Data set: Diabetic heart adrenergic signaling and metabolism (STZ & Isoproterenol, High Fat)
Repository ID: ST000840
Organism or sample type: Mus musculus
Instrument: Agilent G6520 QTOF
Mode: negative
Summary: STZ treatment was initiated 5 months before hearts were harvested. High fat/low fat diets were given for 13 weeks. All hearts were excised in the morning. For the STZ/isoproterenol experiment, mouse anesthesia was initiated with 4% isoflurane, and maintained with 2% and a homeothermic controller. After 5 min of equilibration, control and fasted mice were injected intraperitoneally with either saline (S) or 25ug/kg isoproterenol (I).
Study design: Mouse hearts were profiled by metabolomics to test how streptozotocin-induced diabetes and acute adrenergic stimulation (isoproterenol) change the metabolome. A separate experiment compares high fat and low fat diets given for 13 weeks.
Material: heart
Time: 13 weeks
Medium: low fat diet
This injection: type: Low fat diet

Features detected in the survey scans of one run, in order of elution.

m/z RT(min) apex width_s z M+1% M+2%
825.498 4.16 8.2e2 18 - - -
1082.744 4.18 3.2e3 15 1 81 -
533.435 4.18 1.7e3 7 - - -
394.280 4.18 1.6e3 10 - - -
876.543 4.18 1.5e3 21 - - -
1010.749 4.18 1.4e3 11 - - -
805.511 4.18 1.0e3 13 - - -
718.462 4.18 8.7e2 14 - - -
863.534 4.18 8.1e2 15 - - -
745.476 4.19 4.4e3 26 1 56 -
945.603 4.19 3.3e3 25 1 58 25
433.264 4.19 2.9e3 11 - - -
346.233 4.19 1.9e3 21 - - -
394.276 4.19 1.8e3 10 - - -
218.025 4.19 1.7e3 17 - - -
480.280 4.19 1.5e3 8 - - -
531.419 4.19 1.3e3 6 - - -
852.513 4.19 1.1e3 26 - - -
392.263 4.19 1.0e3 12 - - -
861.520 4.19 9.9e2 20 - - -
836.514 4.19 9.3e2 16 - - -
1174.184 4.21 4.5e3 11 1 43 -
347.244 4.21 4.3e3 18 1 30 -
844.513 4.21 1.2e3 22 - - -
467.299 4.23 3.0e3 11 1 40 -
172.980 4.23 3.0e3 5 - - -
661.372 4.23 2.0e3 7 1 42 -
335.208 4.23 1.7e3 10 - - -
850.520 4.23 1.4e3 34 - - -
558.273 4.23 1.2e3 13 - - -
719.448 4.23 1.1e3 15 - - -
541.320 4.23 9.8e2 6 - - -
806.503 4.23 8.8e2 9 - - -
131.025 4.23 8.6e2 9 - - -
921.601 4.24 1.8e3 37 1 58 26
537.301 4.24 1.3e3 10 1 42 -
465.285 4.24 1.2e3 13 - - -
379.078 4.24 1.1e3 9 - - -
659.357 4.24 1.0e3 9 1 54 -
965.972 4.24 9.7e2 18 - - -
877.550 4.24 8.3e2 9 - - -
271.102 4.26 3.7e3 9 - - -
535.284 4.26 2.1e3 17 - - -
559.285 4.26 1.1e3 14 - - -
557.268 4.27 3.5e3 15 - - -
85.024 4.27 2.6e3 63 - - -
195.129 4.27 1.6e3 14 - - -
848.507 4.27 9.4e2 6 - - -
914.550 4.27 9.1e2 8 - - -
210.063 4.27 8.6e2 13 - - -
247.158 4.29 2.4e3 12 - - -
1037.042 4.29 1.9e3 44 - - -
313.206 4.29 1.2e3 4 - - -
379.193 4.29 8.5e2 5 - - -
219.035 4.29 8.4e2 5 - - -
271.215 4.31 3.4e3 15 1 20 -
326.296 4.31 2.2e3 7 - - -
93.029 4.31 1.7e3 32 - - -
176.034 4.31 1.4e3 112 - - -
479.157 4.31 1.3e3 38 - - -
198.064 4.32 2.5e3 29 - - -
289.051 4.32 1.1e3 15 - - -
361.081 4.32 8.9e2 9 - - -
323.245 4.34 2.8e3 15 - - -
211.069 4.34 2.4e3 52 - - -
235.159 4.34 2.4e3 15 1 26 -
156.055 4.34 2.4e3 26 - - -
324.250 4.34 1.0e3 12 - - -
255.122 4.36 3.0e3 15 - - -
609.352 4.36 1.5e3 24 1 55 50
1148.167 4.36 1.5e3 11 1 42 -
800.507 4.36 1.2e3 21 - - -
439.268 4.36 1.1e3 9 - - -
357.196 4.36 9.6e2 11 - - -
127.105 4.36 8.2e2 11 - - -
533.269 4.37 2.5e3 17 1 35 -
573.377 4.37 1.4e3 17 - - -
355.188 4.37 1.3e3 12 - - -
146.072 4.37 8.1e2 22 - - -
124.000 4.39 1.1e3 35 - - -
357.261 4.39 9.3e2 22 - - -
1146.153 4.39 8.9e2 13 - - -
245.143 4.39 8.5e2 10 - - -
531.253 4.41 3.5e3 17 1 32 -
959.591 4.41 2.6e3 25 1 55 -
369.103 4.41 2.2e3 52 - - -
359.207 4.42 2.3e3 22 1 28 -
311.206 4.42 1.5e3 10 - - -
567.227 4.42 1.2e3 17 - - -
224.052 4.42 9.6e2 12 - - -
846.537 4.42 8.7e2 4 - - -
166.020 4.44 3.9e3 39 - - -
600.212 4.44 1.7e3 48 - - -
555.136 4.44 1.3e3 14 - - -
312.122 4.44 1.2e3 7 - - -
189.155 4.44 1.0e3 11 - - -
471.064 4.44 8.1e2 18 - - -
233.143 4.46 2.4e3 14 - - -
363.229 4.46 9.4e2 23 - - -
305.077 4.46 9.2e2 9 - - -
